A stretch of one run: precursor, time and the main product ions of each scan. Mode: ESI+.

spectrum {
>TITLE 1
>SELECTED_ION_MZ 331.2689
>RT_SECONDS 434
m/z & RA [%] \\
95.0675 & 5 \\
95.0819 & 6 \\
97.0942 & 5 \\
105.0316 & 17 \\
106.0332 & 5 \\
109.0962 & 5 \\
110.9752 & 5 \\
111.1135 & 4 \\
123.1150 & 10 \\
143.1503 & 5 \\
149.0580 & 100 \\
150.0597 & 7 \\
151.0637 & 5 \\
151.1443 & 5 \\
164.1190 & 5 \\
199.0316 & 4 \\
219.0231 & 5 \\
219.2056 & 5 \\
221.2177 & 5 \\
239.2359 & 28 \\
240.2354 & 8 \\
257.2459 & 5 \\
258.2453 & 4 \\
271.1582 & 5 \\
293.1756 & 4 \\
295.2087 & 4 \\
299.1873 & 5 \\
311.6778 & 5 \\
313.2696 & 34 \\
329.1973 & 3 \\
}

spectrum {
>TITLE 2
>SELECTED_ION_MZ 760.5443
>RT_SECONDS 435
m/z & RA [%] \\
121.1050 & 20 \\
133.0852 & 29 \\
135.1169 & 17 \\
148.1070 & 20 \\
160.9760 & 18 \\
177.1131 & 67 \\
178.1079 & 21 \\
237.1309 & 17 \\
283.1778 & 17 \\
298.2733 & 16 \\
298.3248 & 15 \\
309.1873 & 16 \\
315.2330 & 15 \\
320.1444 & 20 \\
329.3011 & 28 \\
334.2155 & 17 \\
337.1009 & 18 \\
343.1538 & 15 \\
343.2128 & 17 \\
345.2341 & 20 \\
356.2638 & 15 \\
397.3764 & 16 \\
411.3567 & 17 \\
419.3143 & 15 \\
484.3448 & 21 \\
485.3517 & 17 \\
485.7986 & 15 \\
502.3657 & 15 \\
519.3148 & 15 \\
521.2059 & 17 \\
645.3068 & 15 \\
723.5439 & 17 \\
743.4771 & 16 \\
743.5450 & 100 \\
744.5563 & 70 \\
745.5490 & 23 \\
}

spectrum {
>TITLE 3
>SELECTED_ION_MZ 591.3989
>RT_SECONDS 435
m/z & RA [%] \\
91.0517 & 2 \\
95.0826 & 4 \\
105.0706 & 3 \\
107.0473 & 5 \\
107.0874 & 2 \\
109.0993 & 3 \\
121.1027 & 2 \\
135.0799 & 3 \\
139.0343 & 2 \\
149.0934 & 2 \\
149.1274 & 2 \\
157.1010 & 3 \\
171.1226 & 2 \\
187.1563 & 2 \\
191.1401 & 2 \\
197.1320 & 4 \\
231.2045 & 2 \\
301.1783 & 3 \\
302.2178 & 2 \\
337.1023 & 2 \\
365.1330 & 3 \\
366.1243 & 2 \\
393.3481 & 3 \\
394.3503 & 3 \\
411.3605 & 100 \\
411.6591 & 2 \\
412.3628 & 47 \\
413.3686 & 3 \\
427.3522 & 3 \\
429.3683 & 15 \\
430.3750 & 3 \\
431.3790 & 3 \\
468.8073 & 2 \\
589.4120 & 3 \\
}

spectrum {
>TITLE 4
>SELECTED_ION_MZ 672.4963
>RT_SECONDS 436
m/z & RA [%] \\
117.0881 & 6 \\
125.1351 & 3 \\
131.0701 & 3 \\
133.0837 & 25 \\
149.0577 & 3 \\
161.1145 & 4 \\
163.0732 & 9 \\
175.0930 & 3 \\
177.1094 & 9 \\
197.2282 & 5 \\
221.1358 & 12 \\
241.2457 & 4 \\
265.1637 & 9 \\
266.1689 & 4 \\
274.9062 & 3 \\
285.2778 & 20 \\
309.1862 & 9 \\
327.1925 & 4 \\
329.3026 & 14 \\
337.1144 & 3 \\
343.1550 & 4 \\
344.1514 & 5 \\
353.2126 & 12 \\
373.3365 & 6 \\
397.2387 & 3 \\
436.3168 & 3 \\
459.2781 & 15 \\
460.2887 & 4 \\
567.4565 & 4 \\
611.4673 & 4 \\
651.3604 & 3 \\
655.4973 & 100 \\
656.4979 & 38 \\
656.5768 & 3 \\
657.5011 & 8 \\
670.4122 & 3 \\
}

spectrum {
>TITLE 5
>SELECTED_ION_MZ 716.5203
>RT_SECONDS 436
m/z & RA [%] \\
109.1023 & 11 \\
123.0467 & 13 \\
123.0776 & 14 \\
131.0674 & 10 \\
133.0845 & 16 \\
138.0863 & 12 \\
161.1196 & 11 \\
171.0963 & 11 \\
177.1130 & 19 \\
179.1333 & 15 \\
187.1180 & 12 \\
202.9350 & 11 \\
221.1358 & 24 \\
234.1306 & 11 \\
245.1263 & 11 \\
265.1610 & 20 \\
283.1701 & 10 \\
285.2746 & 27 \\
286.2787 & 27 \\
330.3092 & 12 \\
338.1080 & 22 \\
353.2122 & 17 \\
355.2197 & 11 \\
371.0131 & 10 \\
384.4127 & 12 \\
398.2284 & 11 \\
449.3152 & 12 \\
578.7009 & 10 \\
656.5055 & 10 \\
682.5190 & 11 \\
691.1057 & 11 \\
696.4943 & 16 \\
699.5237 & 100 \\
700.5205 & 32 \\
701.5236 & 18 \\
714.4588 & 14 \\
}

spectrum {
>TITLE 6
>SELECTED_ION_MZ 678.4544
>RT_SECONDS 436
m/z & RA [%] \\
139.0739 & 3 \\
141.1118 & 3 \\
143.1044 & 3 \\
145.0978 & 3 \\
149.0592 & 3 \\
203.0852 & 3 \\
215.9882 & 3 \\
251.1927 & 3 \\
265.1967 & 3 \\
267.1591 & 3 \\
276.1140 & 3 \\
298.1733 & 3 \\
307.1870 & 3 \\
315.1126 & 3 \\
337.1022 & 52 \\
338.1040 & 24 \\
355.2609 & 4 \\
365.1334 & 100 \\
365.2303 & 6 \\
366.1385 & 27 \\
367.1821 & 3 \\
382.1979 & 3 \\
395.2346 & 3 \\
427.3475 & 3 \\
438.3399 & 4 \\
441.9747 & 3 \\
449.2899 & 3 \\
451.1883 & 3 \\
487.3723 & 3 \\
527.3416 & 3 \\
539.3923 & 4 \\
602.0856 & 3 \\
657.4953 & 9 \\
674.5361 & 10 \\
675.5294 & 7 \\
676.6210 & 5 \\
}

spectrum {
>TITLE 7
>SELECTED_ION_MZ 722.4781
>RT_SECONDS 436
m/z & RA [%] \\
105.0741 & 51 \\
107.0870 & 46 \\
111.0778 & 33 \\
121.0546 & 40 \\
171.0963 & 33 \\
190.1187 & 40 \\
193.0798 & 37 \\
193.1157 & 37 \\
209.1073 & 37 \\
211.0553 & 35 \\
221.1228 & 39 \\
225.1111 & 37 \\
227.1201 & 68 \\
235.1447 & 39 \\
283.1621 & 44 \\
309.2498 & 33 \\
334.2477 & 35 \\
337.1012 & 28 \\
351.2142 & 40 \\
365.1338 & 100 \\
381.1123 & 42 \\
383.1194 & 32 \\
411.0255 & 35 \\
474.3805 & 40 \\
494.4335 & 35 \\
546.3798 & 39 \\
691.4242 & 25 \\
694.4495 & 37 \\
702.5466 & 35 \\
719.5402 & 25 \\
}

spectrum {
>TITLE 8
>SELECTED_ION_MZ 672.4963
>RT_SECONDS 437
m/z & RA [%] \\
105.0299 & 4 \\
117.0906 & 3 \\
125.1322 & 4 \\
133.0836 & 20 \\
134.0880 & 2 \\
149.0596 & 11 \\
153.0912 & 3 \\
163.0730 & 12 \\
169.1541 & 2 \\
177.1102 & 18 \\
197.2222 & 5 \\
219.1260 & 3 \\
221.1367 & 11 \\
222.1393 & 3 \\
239.2140 & 3 \\
265.1613 & 6 \\
285.2765 & 9 \\
309.1867 & 11 \\
311.2074 & 3 \\
316.1299 & 3 \\
327.2000 & 4 \\
329.3040 & 13 \\
337.0955 & 3 \\
343.1531 & 7 \\
353.2144 & 7 \\
373.3320 & 4 \\
417.3681 & 3 \\
441.2672 & 5 \\
442.2967 & 3 \\
459.2803 & 8 \\
479.3979 & 5 \\
611.4683 & 6 \\
655.4969 & 100 \\
656.4995 & 46 \\
657.4999 & 7 \\
658.5118 & 4 \\
}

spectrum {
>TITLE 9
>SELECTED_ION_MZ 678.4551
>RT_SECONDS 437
m/z & RA [%] \\
95.0888 & 3 \\
99.0413 & 3 \\
105.0334 & 3 \\
122.0563 & 3 \\
142.0771 & 3 \\
155.0704 & 3 \\
163.0752 & 4 \\
172.1017 & 3 \\
185.1299 & 3 \\
191.1069 & 3 \\
195.9748 & 3 \\
243.0948 & 3 \\
254.1444 & 3 \\
255.0454 & 3 \\
302.8434 & 3 \\
305.2249 & 3 \\
337.1028 & 51 \\
337.2240 & 3 \\
338.1075 & 13 \\
339.1046 & 3 \\
355.2348 & 3 \\
365.1339 & 100 \\
366.1351 & 28 \\
366.3075 & 3 \\
367.1366 & 3 \\
368.1505 & 3 \\
373.2684 & 3 \\
408.6630 & 3 \\
435.3209 & 3 \\
445.2661 & 3 \\
538.1991 & 3 \\
542.2147 & 3 \\
651.6448 & 3 \\
674.5264 & 4 \\
675.3771 & 3 \\
675.5520 & 4 \\
}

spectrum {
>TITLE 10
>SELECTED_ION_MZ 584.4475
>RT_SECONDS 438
m/z & RA [%] \\
95.0501 & 3 \\
113.0563 & 3 \\
125.1302 & 4 \\
127.1449 & 3 \\
133.0846 & 14 \\
135.0984 & 3 \\
171.0783 & 3 \\
177.1098 & 20 \\
178.1116 & 3 \\
197.2287 & 3 \\
221.1370 & 23 \\
221.1704 & 3 \\
222.1371 & 3 \\
241.2496 & 8 \\
243.2594 & 3 \\
265.1634 & 4 \\
285.2750 & 18 \\
286.2792 & 6 \\
309.1907 & 8 \\
327.1944 & 12 \\
328.2127 & 4 \\
329.3008 & 12 \\
331.3126 & 3 \\
337.1038 & 6 \\
371.2238 & 15 \\
399.3882 & 3 \\
479.3878 & 5 \\
517.4407 & 3 \\
523.4196 & 8 \\
524.4258 & 4 \\
567.3605 & 3 \\
567.4438 & 100 \\
568.4496 & 35 \\
569.4528 & 10 \\
581.3703 & 7 \\
582.3677 & 7 \\
}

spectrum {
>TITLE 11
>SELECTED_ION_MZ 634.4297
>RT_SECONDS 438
m/z & RA [%] \\
121.1028 & 15 \\
143.1051 & 22 \\
145.1003 & 17 \\
150.0635 & 15 \\
177.1063 & 17 \\
206.0883 & 15 \\
231.1410 & 14 \\
232.0729 & 16 \\
247.1571 & 15 \\
261.1493 & 15 \\
267.1496 & 16 \\
269.1779 & 23 \\
281.1721 & 14 \\
297.1515 & 15 \\
311.1550 & 15 \\
320.1764 & 23 \\
321.2338 & 14 \\
337.1030 & 100 \\
338.1096 & 45 \\
353.1995 & 17 \\
365.1306 & 24 \\
369.1356 & 17 \\
376.2978 & 17 \\
393.0524 & 17 \\
410.0310 & 16 \\
429.3725 & 14 \\
438.3546 & 18 \\
451.3366 & 14 \\
456.0923 & 15 \\
472.2659 & 17 \\
476.3013 & 17 \\
548.2176 & 17 \\
591.4355 & 14 \\
624.3982 & 14 \\
631.4245 & 14 \\
631.5054 & 25 \\
}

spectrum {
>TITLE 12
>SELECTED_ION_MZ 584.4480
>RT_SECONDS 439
m/z & RA [%] \\
97.1001 & 3 \\
117.0896 & 4 \\
133.0832 & 15 \\
134.0880 & 3 \\
175.0952 & 2 \\
177.1098 & 16 \\
221.1359 & 12 \\
241.2522 & 3 \\
265.1642 & 4 \\
266.1665 & 3 \\
267.1779 & 3 \\
283.1725 & 3 \\
285.2757 & 11 \\
286.2809 & 3 \\
309.1918 & 5 \\
319.1723 & 2 \\
327.1996 & 3 \\
328.1910 & 2 \\
329.3033 & 9 \\
330.3115 & 3 \\
353.2140 & 3 \\
358.2353 & 3 \\
371.2271 & 24 \\
372.2228 & 6 \\
373.3279 & 3 \\
396.2633 & 2 \\
479.3902 & 3 \\
505.4180 & 2 \\
523.4230 & 4 \\
524.4119 & 3 \\
567.4440 & 100 \\
568.4479 & 46 \\
569.4510 & 7 \\
570.4557 & 6 \\
581.3572 & 8 \\
582.3641 & 8 \\
}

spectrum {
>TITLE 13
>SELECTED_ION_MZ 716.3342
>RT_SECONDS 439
m/z & RA [%] \\
105.0319 & 22 \\
111.0422 & 6 \\
123.0429 & 6 \\
177.0895 & 100 \\
178.0918 & 11 \\
179.0922 & 2 \\
377.1941 & 42 \\
378.1989 & 8 \\
505.2404 & 3 \\
577.2989 & 8 \\
578.3043 & 5 \\
699.3376 & 3 \\
700.3402 & 2 \\
}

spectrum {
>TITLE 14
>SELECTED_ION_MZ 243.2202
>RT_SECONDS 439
m/z & RA [%] \\
88.9524 & 41 \\
89.0593 & 41 \\
93.0679 & 34 \\
95.0854 & 37 \\
97.0991 & 44 \\
103.0740 & 100 \\
107.0879 & 59 \\
111.0799 & 36 \\
111.1197 & 41 \\
113.0985 & 34 \\
115.0776 & 44 \\
117.0957 & 47 \\
131.1084 & 32 \\
137.1302 & 42 \\
143.1051 & 41 \\
145.1218 & 37 \\
149.1297 & 71 \\
154.1262 & 34 \\
159.1297 & 32 \\
160.1345 & 44 \\
163.1461 & 34 \\
169.1102 & 56 \\
173.1535 & 49 \\
174.1583 & 34 \\
176.0547 & 34 \\
187.1704 & 36 \\
188.1775 & 34 \\
201.1798 & 51 \\
205.1935 & 32 \\
207.0970 & 34 \\
207.1399 & 32 \\
209.1621 & 34 \\
223.2065 & 71 \\
232.0758 & 34 \\
233.0794 & 36 \\
241.1182 & 47 \\
}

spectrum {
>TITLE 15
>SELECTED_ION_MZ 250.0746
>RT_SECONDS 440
m/z & RA [%] \\
104.0462 & 2 \\
105.0324 & 5 \\
151.0537 & 7 \\
152.0592 & 4 \\
175.0485 & 2 \\
176.0619 & 12 \\
177.0657 & 5 \\
178.0764 & 5 \\
182.0954 & 3 \\
201.0574 & 2 \\
202.0627 & 6 \\
203.0704 & 20 \\
204.0788 & 18 \\
205.0808 & 3 \\
207.0789 & 4 \\
220.0731 & 2 \\
232.0745 & 100 \\
233.0766 & 19 \\
234.0803 & 3 \\
}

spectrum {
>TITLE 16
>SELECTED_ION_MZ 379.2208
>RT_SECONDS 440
m/z & RA [%] \\
105.0318 & 8 \\
176.0610 & 4 \\
177.0699 & 7 \\
178.0715 & 3 \\
202.0641 & 3 \\
203.0720 & 14 \\
204.0787 & 25 \\
205.0801 & 3 \\
232.0745 & 31 \\
233.0768 & 5 \\
250.0847 & 100 \\
251.0875 & 18 \\
}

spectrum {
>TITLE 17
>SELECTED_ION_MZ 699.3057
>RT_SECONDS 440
m/z & RA [%] \\
105.0321 & 17 \\
106.0335 & 2 \\
163.0713 & 7 \\
177.0902 & 23 \\
178.0946 & 6 \\
337.1022 & 100 \\
338.1063 & 23 \\
339.1087 & 4 \\
377.1934 & 25 \\
378.2012 & 5 \\
577.2958 & 9 \\
578.3022 & 3 \\
}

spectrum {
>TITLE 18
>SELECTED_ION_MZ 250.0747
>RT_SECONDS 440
m/z & RA [%] \\
104.0495 & 4 \\
105.0300 & 10 \\
106.0710 & 4 \\
109.0961 & 5 \\
121.0961 & 4 \\
124.1186 & 4 \\
128.0503 & 4 \\
129.0318 & 5 \\
139.1490 & 4 \\
147.0383 & 4 \\
149.0349 & 4 \\
151.0520 & 4 \\
152.0597 & 6 \\
154.0347 & 4 \\
156.9975 & 5 \\
165.0660 & 4 \\
169.0653 & 11 \\
175.0141 & 4 \\
175.1476 & 4 \\
176.0600 & 13 \\
177.0637 & 7 \\
178.0724 & 11 \\
179.0817 & 4 \\
182.0999 & 4 \\
183.0770 & 4 \\
195.0823 & 4 \\
201.0529 & 4 \\
202.0614 & 7 \\
203.0701 & 17 \\
204.0771 & 27 \\
207.0740 & 7 \\
220.0716 & 6 \\
230.2227 & 4 \\
231.2101 & 4 \\
232.0744 & 100 \\
233.0747 & 32 \\
}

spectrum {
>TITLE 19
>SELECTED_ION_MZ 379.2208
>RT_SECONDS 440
m/z & RA [%] \\
105.0314 & 4 \\
152.0548 & 3 \\
177.0662 & 3 \\
203.0718 & 7 \\
204.0772 & 14 \\
205.0811 & 2 \\
206.0967 & 3 \\
232.0737 & 25 \\
233.0782 & 6 \\
250.0838 & 100 \\
251.0886 & 15 \\
334.1586 & 3 \\
337.1061 & 2 \\
377.3056 & 3 \\
}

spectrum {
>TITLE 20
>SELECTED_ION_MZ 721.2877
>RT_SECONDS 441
m/z & RA [%] \\
109.0982 & 50 \\
111.0400 & 37 \\
133.1113 & 46 \\
157.1046 & 46 \\
163.0733 & 85 \\
177.0879 & 100 \\
178.0964 & 43 \\
192.9390 & 39 \\
205.0790 & 43 \\
237.2224 & 39 \\
251.2085 & 37 \\
267.1539 & 44 \\
274.0992 & 43 \\
331.2159 & 39 \\
336.1806 & 43 \\
340.6939 & 100 \\
343.1451 & 37 \\
359.1952 & 37 \\
363.2913 & 39 \\
365.1330 & 98 \\
377.1912 & 50 \\
379.2404 & 43 \\
381.1001 & 70 \\
385.8055 & 63 \\
399.1653 & 37 \\
402.2275 & 46 \\
409.2660 & 52 \\
424.2461 & 44 \\
449.2099 & 44 \\
599.2109 & 44 \\
664.3892 & 41 \\
678.3029 & 37 \\
717.3808 & 70 \\
717.5444 & 48 \\
719.4636 & 61 \\
719.5215 & 57 \\
}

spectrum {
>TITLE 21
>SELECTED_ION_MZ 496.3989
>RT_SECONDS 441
m/z & RA [%] \\
133.0843 & 12 \\
177.1101 & 11 \\
221.1362 & 3 \\
283.1731 & 20 \\
284.1773 & 3 \\
285.2772 & 8 \\
329.3025 & 5 \\
479.3922 & 100 \\
480.3949 & 27 \\
481.3987 & 5 \\
}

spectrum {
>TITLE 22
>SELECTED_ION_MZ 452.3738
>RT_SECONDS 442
m/z & RA [%] \\
111.1150 & 3 \\
121.1027 & 2 \\
133.0848 & 19 \\
134.0909 & 3 \\
141.1094 & 2 \\
151.0945 & 4 \\
177.1092 & 8 \\
195.1204 & 4 \\
197.2250 & 4 \\
239.1471 & 33 \\
240.1486 & 5 \\
285.2771 & 14 \\
286.2805 & 4 \\
329.3009 & 9 \\
347.3080 & 2 \\
369.2968 & 2 \\
391.3345 & 7 \\
392.3411 & 2 \\
413.3750 & 3 \\
435.3656 & 100 \\
436.3679 & 27 \\
437.3719 & 8 \\
}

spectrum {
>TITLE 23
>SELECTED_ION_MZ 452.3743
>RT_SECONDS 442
m/z & RA [%] \\
133.0845 & 20 \\
134.0894 & 2 \\
135.1036 & 2 \\
151.0953 & 2 \\
177.1099 & 6 \\
197.2229 & 4 \\
221.1347 & 6 \\
239.1473 & 34 \\
240.1506 & 4 \\
241.2519 & 3 \\
285.2767 & 5 \\
286.2784 & 4 \\
329.3056 & 5 \\
391.3400 & 3 \\
413.3767 & 4 \\
435.3662 & 100 \\
436.3694 & 24 \\
437.3732 & 5 \\
}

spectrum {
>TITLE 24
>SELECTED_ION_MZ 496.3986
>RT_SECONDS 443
m/z & RA [%] \\
89.0612 & 7 \\
105.0701 & 7 \\
111.1134 & 7 \\
125.1063 & 7 \\
133.0842 & 16 \\
141.1213 & 7 \\
147.1044 & 6 \\
154.0940 & 6 \\
161.1323 & 8 \\
177.1095 & 19 \\
213.1459 & 6 \\
221.1376 & 6 \\
223.1705 & 6 \\
225.0784 & 6 \\
247.1642 & 11 \\
248.1736 & 6 \\
259.1577 & 6 \\
261.1051 & 11 \\
265.1579 & 7 \\
268.2065 & 6 \\
283.1700 & 37 \\
285.2740 & 11 \\
311.8180 & 6 \\
321.2157 & 6 \\
324.1800 & 8 \\
329.3050 & 6 \\
334.2006 & 7 \\
336.1697 & 6 \\
365.1317 & 6 \\
369.1392 & 6 \\
411.0780 & 7 \\
435.3677 & 10 \\
479.3343 & 8 \\
479.3924 & 100 \\
480.3977 & 21 \\
481.4084 & 8 \\
}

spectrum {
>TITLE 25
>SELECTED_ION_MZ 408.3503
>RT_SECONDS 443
m/z & RA [%] \\
89.0630 & 2 \\
107.0696 & 3 \\
127.1425 & 2 \\
133.0842 & 21 \\
139.1490 & 2 \\
141.1638 & 2 \\
151.0948 & 4 \\
153.0543 & 2 \\
177.1103 & 11 \\
195.1218 & 45 \\
196.1261 & 5 \\
197.2231 & 3 \\
241.2494 & 3 \\
249.1770 & 2 \\
251.0458 & 3 \\
280.1127 & 2 \\
285.2762 & 8 \\
303.1548 & 2 \\
329.3017 & 3 \\
347.3171 & 3 \\
390.8754 & 2 \\
391.3396 & 100 \\
392.3437 & 27 \\
393.3470 & 8 \\
406.2888 & 2 \\
}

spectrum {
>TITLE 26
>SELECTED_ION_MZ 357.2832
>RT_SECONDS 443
m/z & RA [%] \\
93.0717 & 8 \\
96.0859 & 9 \\
100.0788 & 6 \\
105.0325 & 54 \\
109.0994 & 4 \\
121.1006 & 10 \\
125.0929 & 11 \\
128.0543 & 6 \\
129.0529 & 6 \\
130.9958 & 7 \\
135.1105 & 10 \\
148.9694 & 6 \\
149.1349 & 4 \\
151.1476 & 7 \\
163.0734 & 100 \\
164.0781 & 6 \\
165.1583 & 7 \\
167.0199 & 6 \\
221.1200 & 7 \\
247.2395 & 18 \\
248.2442 & 5 \\
261.1009 & 7 \\
265.2508 & 59 \\
266.2534 & 16 \\
283.2492 & 7 \\
311.1828 & 6 \\
315.1938 & 6 \\
323.2000 & 9 \\
331.3040 & 7 \\
332.3038 & 4 \\
339.2883 & 26 \\
355.2740 & 16 \\
355.3247 & 6 \\
355.6768 & 4 \\
}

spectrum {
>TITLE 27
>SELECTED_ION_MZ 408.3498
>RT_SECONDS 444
m/z & RA [%] \\
89.0570 & 4 \\
107.0690 & 4 \\
133.0842 & 21 \\
141.1629 & 2 \\
151.0968 & 2 \\
177.1106 & 15 \\
195.1207 & 51 \\
196.1242 & 6 \\
197.2239 & 3 \\
251.0444 & 4 \\
285.2755 & 6 \\
347.3123 & 2 \\
391.3398 & 100 \\
392.3426 & 26 \\
393.3425 & 6 \\
}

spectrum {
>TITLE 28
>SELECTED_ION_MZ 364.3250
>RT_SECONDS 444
m/z & RA [%] \\
95.0868 & 3 \\
102.0636 & 3 \\
106.0321 & 3 \\
107.0685 & 3 \\
111.1176 & 3 \\
115.9644 & 3 \\
125.1287 & 3 \\
126.9274 & 3 \\
127.1474 & 7 \\
133.0839 & 24 \\
134.0936 & 4 \\
149.0153 & 3 \\
151.0945 & 100 \\
152.0977 & 8 \\
153.1030 & 5 \\
164.0782 & 3 \\
197.2291 & 9 \\
200.0847 & 3 \\
241.2522 & 4 \\
243.1006 & 3 \\
255.2296 & 3 \\
266.1397 & 3 \\
285.2772 & 6 \\
287.2686 & 3 \\
296.1582 & 3 \\
325.2640 & 5 \\
337.1912 & 3 \\
345.2929 & 3 \\
347.3129 & 67 \\
348.3186 & 13 \\
}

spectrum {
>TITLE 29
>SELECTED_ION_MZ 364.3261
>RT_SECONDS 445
m/z & RA [%] \\
105.0355 & 17 \\
110.1035 & 13 \\
114.9774 & 10 \\
125.1330 & 15 \\
133.0823 & 18 \\
151.0958 & 100 \\
152.0987 & 13 \\
163.0662 & 13 \\
164.0758 & 11 \\
177.0612 & 12 \\
197.0088 & 12 \\
197.2221 & 19 \\
243.0962 & 23 \\
271.2432 & 12 \\
307.1942 & 11 \\
322.0573 & 12 \\
325.2729 & 14 \\
327.2892 & 19 \\
347.3120 & 79 \\
348.3165 & 29 \\
349.3112 & 11 \\
}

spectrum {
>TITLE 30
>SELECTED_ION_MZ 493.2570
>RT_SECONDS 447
m/z & RA [%] \\
100.0830 & 10 \\
109.0984 & 8 \\
119.0811 & 9 \\
135.1147 & 10 \\
145.1005 & 9 \\
156.9754 & 10 \\
157.0078 & 9 \\
157.0826 & 10 \\
195.1309 & 11 \\
195.1744 & 9 \\
202.0302 & 9 \\
203.1735 & 9 \\
210.1326 & 8 \\
217.1033 & 11 \\
251.0404 & 10 \\
251.2374 & 10 \\
314.2774 & 18 \\
340.7864 & 9 \\
391.3362 & 9 \\
392.3497 & 9 \\
393.7469 & 10 \\
410.1522 & 10 \\
411.9580 & 8 \\
413.0604 & 8 \\
413.3229 & 100 \\
414.3239 & 22 \\
415.3384 & 13 \\
421.3649 & 9 \\
425.3821 & 11 \\
437.0657 & 10 \\
441.3280 & 8 \\
444.1057 & 8 \\
469.0919 & 9 \\
470.2854 & 10 \\
479.4136 & 13 \\
491.2249 & 9 \\
}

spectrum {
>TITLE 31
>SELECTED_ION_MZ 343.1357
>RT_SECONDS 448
m/z & RA [%] \\
105.0324 & 34 \\
106.0364 & 5 \\
109.1004 & 6 \\
123.1153 & 5 \\
129.0690 & 5 \\
162.9902 & 5 \\
163.0732 & 100 \\
164.0765 & 5 \\
165.0808 & 6 \\
165.1625 & 5 \\
189.0023 & 5 \\
218.0358 & 7 \\
301.1391 & 5 \\
303.2393 & 7 \\
307.2552 & 3 \\
323.2934 & 6 \\
325.2052 & 6 \\
325.2686 & 13 \\
326.2673 & 10 \\
}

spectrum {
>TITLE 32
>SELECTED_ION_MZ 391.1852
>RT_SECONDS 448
m/z & RA [%] \\
109.1004 & 9 \\
153.0688 & 8 \\
155.0558 & 8 \\
175.0197 & 8 \\
183.2065 & 7 \\
209.1451 & 10 \\
215.0182 & 11 \\
251.0452 & 100 \\
252.0505 & 31 \\
279.1756 & 7 \\
292.3051 & 7 \\
295.2638 & 6 \\
296.2648 & 12 \\
321.1058 & 8 \\
322.2270 & 5 \\
326.2098 & 7 \\
}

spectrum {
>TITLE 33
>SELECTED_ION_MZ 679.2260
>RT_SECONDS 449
m/z & RA [%] \\
105.0295 & 3 \\
107.0851 & 3 \\
125.0954 & 3 \\
131.0483 & 3 \\
139.1446 & 3 \\
142.0915 & 3 \\
155.1028 & 4 \\
163.0690 & 3 \\
164.0733 & 3 \\
204.1864 & 3 \\
213.1259 & 3 \\
245.1423 & 3 \\
251.1680 & 3 \\
253.1475 & 3 \\
268.1744 & 3 \\
285.1588 & 3 \\
317.2130 & 3 \\
322.1791 & 3 \\
337.1035 & 52 \\
338.1069 & 12 \\
339.1061 & 5 \\
341.1167 & 3 \\
365.1344 & 100 \\
366.1362 & 14 \\
367.1381 & 8 \\
371.2015 & 3 \\
398.2133 & 3 \\
399.2336 & 3 \\
441.7164 & 3 \\
537.3127 & 3 \\
657.5413 & 3 \\
664.9236 & 3 \\
676.8914 & 3 \\
677.3926 & 5 \\
677.4661 & 3 \\
677.6157 & 3 \\
}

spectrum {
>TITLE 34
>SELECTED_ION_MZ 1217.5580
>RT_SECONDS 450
m/z & RA [%] \\
111.0423 & 47 \\
177.0885 & 89 \\
179.1868 & 60 \\
191.1045 & 60 \\
200.1131 & 55 \\
201.1090 & 83 \\
219.2146 & 47 \\
225.1742 & 51 \\
227.1535 & 45 \\
283.1493 & 43 \\
307.0726 & 45 \\
337.1004 & 43 \\
351.2185 & 43 \\
379.2000 & 53 \\
403.2438 & 47 \\
409.2627 & 49 \\
425.3368 & 49 \\
491.8207 & 43 \\
609.4020 & 43 \\
623.3409 & 45 \\
641.3196 & 60 \\
642.3610 & 45 \\
677.3931 & 45 \\
689.3781 & 43 \\
696.4012 & 47 \\
728.1561 & 51 \\
777.4234 & 45 \\
895.4650 & 51 \\
945.4398 & 66 \\
946.4354 & 49 \\
947.4659 & 66 \\
999.5089 & 45 \\
1212.6517 & 49 \\
1213.6594 & 100 \\
1214.6588 & 47 \\
1215.6754 & 53 \\
}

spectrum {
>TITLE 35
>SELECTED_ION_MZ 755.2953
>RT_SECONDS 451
m/z & RA [%] \\
181.0519 & 8 \\
185.1383 & 7 \\
196.1254 & 9 \\
199.0065 & 7 \\
210.1382 & 7 \\
246.1456 & 7 \\
251.0482 & 12 \\
252.0541 & 9 \\
269.8635 & 8 \\
270.2229 & 11 \\
279.1556 & 9 \\
280.1763 & 9 \\
283.2613 & 14 \\
337.1012 & 5 \\
342.3773 & 7 \\
343.1429 & 13 \\
365.1346 & 100 \\
366.1387 & 32 \\
367.1426 & 6 \\
392.1427 & 7 \\
392.1938 & 7 \\
413.4119 & 7 \\
414.2873 & 5 \\
421.2138 & 8 \\
424.2320 & 7 \\
445.2836 & 7 \\
451.2102 & 9 \\
458.9887 & 8 \\
475.8461 & 9 \\
551.4207 & 8 \\
558.4311 & 5 \\
570.0302 & 8 \\
645.4233 & 8 \\
697.4719 & 8 \\
753.4341 & 7 \\
753.5546 & 6 \\
}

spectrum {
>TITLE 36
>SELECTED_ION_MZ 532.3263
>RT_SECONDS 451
m/z & RA [%] \\
111.1157 & 6 \\
117.0870 & 6 \\
133.0897 & 7 \\
141.1091 & 13 \\
144.0748 & 7 \\
155.0780 & 7 \\
177.1130 & 12 \\
196.1432 & 7 \\
208.1342 & 6 \\
225.1115 & 8 \\
233.0754 & 11 \\
234.1888 & 7 \\
239.1418 & 12 \\
241.2605 & 7 \\
243.1572 & 16 \\
247.2417 & 8 \\
265.1712 & 15 \\
309.2768 & 100 \\
309.3217 & 14 \\
310.2747 & 17 \\
311.2885 & 8 \\
313.2733 & 12 \\
337.0201 & 7 \\
367.1453 & 9 \\
374.1875 & 7 \\
431.2451 & 8 \\
435.3659 & 72 \\
436.3740 & 22 \\
449.1938 & 7 \\
452.3881 & 46 \\
453.3951 & 11 \\
454.1882 & 7 \\
472.1884 & 7 \\
475.5425 & 7 \\
502.8551 & 8 \\
529.3583 & 9 \\
}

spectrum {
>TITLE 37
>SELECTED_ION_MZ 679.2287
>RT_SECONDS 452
m/z & RA [%] \\
105.0702 & 2 \\
141.0672 & 2 \\
147.0829 & 3 \\
149.0594 & 2 \\
149.0934 & 3 \\
151.0736 & 3 \\
165.0552 & 3 \\
187.0150 & 3 \\
195.1354 & 3 \\
197.0816 & 3 \\
209.1479 & 3 \\
225.1026 & 2 \\
229.0572 & 3 \\
256.9416 & 3 \\
265.1097 & 2 \\
284.2778 & 3 \\
310.2021 & 3 \\
326.2923 & 3 \\
332.8539 & 2 \\
337.1025 & 55 \\
337.8455 & 3 \\
338.1062 & 6 \\
339.1104 & 3 \\
349.2242 & 3 \\
365.1346 & 100 \\
365.1891 & 2 \\
365.2537 & 3 \\
366.1371 & 29 \\
367.1416 & 8 \\
368.2807 & 2 \\
423.1868 & 3 \\
457.3445 & 4 \\
459.2826 & 3 \\
524.3152 & 3 \\
637.2990 & 4 \\
677.4474 & 3 \\
}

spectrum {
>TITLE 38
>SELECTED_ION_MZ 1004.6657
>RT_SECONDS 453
m/z & RA [%] \\
97.0629 & 10 \\
99.0434 & 9 \\
129.0688 & 11 \\
187.0312 & 9 \\
188.0494 & 10 \\
193.0939 & 10 \\
207.1142 & 9 \\
291.2792 & 11 \\
309.1942 & 9 \\
309.2775 & 100 \\
310.2784 & 44 \\
314.1466 & 8 \\
318.1447 & 8 \\
351.2071 & 8 \\
353.1734 & 9 \\
365.1357 & 8 \\
366.1394 & 9 \\
380.9866 & 8 \\
392.2093 & 8 \\
403.1877 & 12 \\
515.2271 & 8 \\
521.3282 & 8 \\
533.3216 & 11 \\
545.3383 & 9 \\
554.3888 & 13 \\
559.2822 & 17 \\
559.4513 & 9 \\
562.2999 & 8 \\
603.3065 & 10 \\
605.2810 & 10 \\
635.3154 & 8 \\
668.3315 & 8 \\
718.8132 & 9 \\
939.7030 & 10 \\
1001.6161 & 10 \\
1001.6971 & 10 \\
}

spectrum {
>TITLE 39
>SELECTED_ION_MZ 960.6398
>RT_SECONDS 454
m/z & RA [%] \\
89.0555 & 10 \\
133.0836 & 9 \\
177.0929 & 12 \\
213.1609 & 8 \\
260.0578 & 13 \\
297.1581 & 12 \\
309.1940 & 9 \\
309.2777 & 100 \\
310.2769 & 24 \\
316.1299 & 10 \\
337.0956 & 14 \\
353.2100 & 8 \\
365.1280 & 16 \\
451.3024 & 10 \\
459.9085 & 9 \\
465.3050 & 11 \\
527.1591 & 9 \\
565.3208 & 9 \\
567.2274 & 9 \\
567.3268 & 9 \\
598.3062 & 10 \\
604.3320 & 9 \\
607.2876 & 9 \\
620.8655 & 9 \\
648.3703 & 10 \\
701.3862 & 8 \\
715.3893 & 9 \\
943.6511 & 16 \\
958.4750 & 10 \\
958.6416 & 6 \\
}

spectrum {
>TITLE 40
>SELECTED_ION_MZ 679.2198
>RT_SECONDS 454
m/z & RA [%] \\
109.0982 & 3 \\
117.0911 & 3 \\
149.0908 & 3 \\
150.0586 & 3 \\
173.0890 & 3 \\
192.1114 & 3 \\
195.0907 & 3 \\
214.1514 & 3 \\
216.9155 & 3 \\
226.8147 & 3 \\
243.1599 & 3 \\
257.1739 & 3 \\
264.2586 & 4 \\
267.1526 & 3 \\
278.2425 & 3 \\
284.1199 & 3 \\
325.2727 & 3 \\
337.1007 & 62 \\
338.1068 & 7 \\
339.1080 & 5 \\
343.1498 & 4 \\
364.8354 & 3 \\
365.1328 & 100 \\
365.2076 & 3 \\
366.1360 & 18 \\
367.1418 & 4 \\
379.0136 & 3 \\
397.2254 & 3 \\
402.2976 & 3 \\
403.3191 & 3 \\
423.2230 & 3 \\
480.4013 & 3 \\
514.4101 & 3 \\
603.3158 & 3 \\
675.4428 & 4 \\
676.5902 & 3 \\
}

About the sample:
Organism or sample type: Homo sapiens
Acquired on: maXis
Preparation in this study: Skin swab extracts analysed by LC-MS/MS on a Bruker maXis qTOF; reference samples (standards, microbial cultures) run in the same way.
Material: skin swab
Study: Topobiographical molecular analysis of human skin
